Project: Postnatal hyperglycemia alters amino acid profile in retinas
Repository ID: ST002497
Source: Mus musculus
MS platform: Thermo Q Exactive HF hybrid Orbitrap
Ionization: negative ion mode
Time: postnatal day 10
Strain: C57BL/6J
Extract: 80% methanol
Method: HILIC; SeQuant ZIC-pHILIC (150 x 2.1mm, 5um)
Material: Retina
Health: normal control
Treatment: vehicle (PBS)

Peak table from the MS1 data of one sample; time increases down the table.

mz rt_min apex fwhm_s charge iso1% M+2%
433.9421 12.84 9.2e4 12 - - -
139.9813 12.84 8.0e4 11 - - -
261.0283 12.84 7.8e4 15 - - -
139.9797 12.84 7.3e4 8 - - -
420.0213 12.84 6.8e4 12 - - -
386.9735 12.84 4.7e4 9 - - -
672.9389 12.84 4.5e4 11 - - -
770.9168 12.84 4.0e4 7 - - -
336.9933 12.84 3.6e4 12 - - -
455.9245 12.84 3.3e4 27 - - -
255.9124 12.84 1.6e4 11 - - -
694.9207 12.84 1.6e4 9 - - -
194.9945 12.86 8.8e4 14 - - -
531.9195 12.86 7.7e4 15 - - -
95.9792 12.86 6.4e4 11 - - -
158.9242 12.86 6.0e4 14 - - -
80.9621 12.86 4.0e4 16 - - -
404.9838 12.86 2.8e4 11 - - -
176.9773 12.86 2.5e4 14 - - -
268.0493 12.86 2.0e4 12 - - -
100.0214 12.86 1.8e4 16 - - -
97.0373 12.86 1.6e4 26 - - -
167.0008 12.86 1.6e4 14 - - -
377.9216 12.86 1.6e4 13 - - -
136.9609 12.88 6.6e4 37 - - -
180.9510 12.88 6.1e4 30 - - -
629.8968 12.88 4.4e4 12 - - -
178.9391 12.88 4.1e4 14 - - -
243.0231 12.88 3.8e4 14 - - -
185.9012 12.88 2.3e4 10 - - -
221.9836 12.88 2.1e4 28 - - -
275.0406 12.88 2.0e4 15 - - -
133.0401 12.91 1.2e5 8 - - -
356.9992 12.91 1.0e5 11 - - -
118.9504 12.91 8.5e4 36 - - -
163.0237 12.91 7.5e4 20 - - -
78.9453 12.91 7.0e4 20 - - -
78.9707 12.91 6.5e4 19 - - -
152.9260 12.91 3.2e4 34 - - -
193.0344 12.91 2.8e4 27 - - -
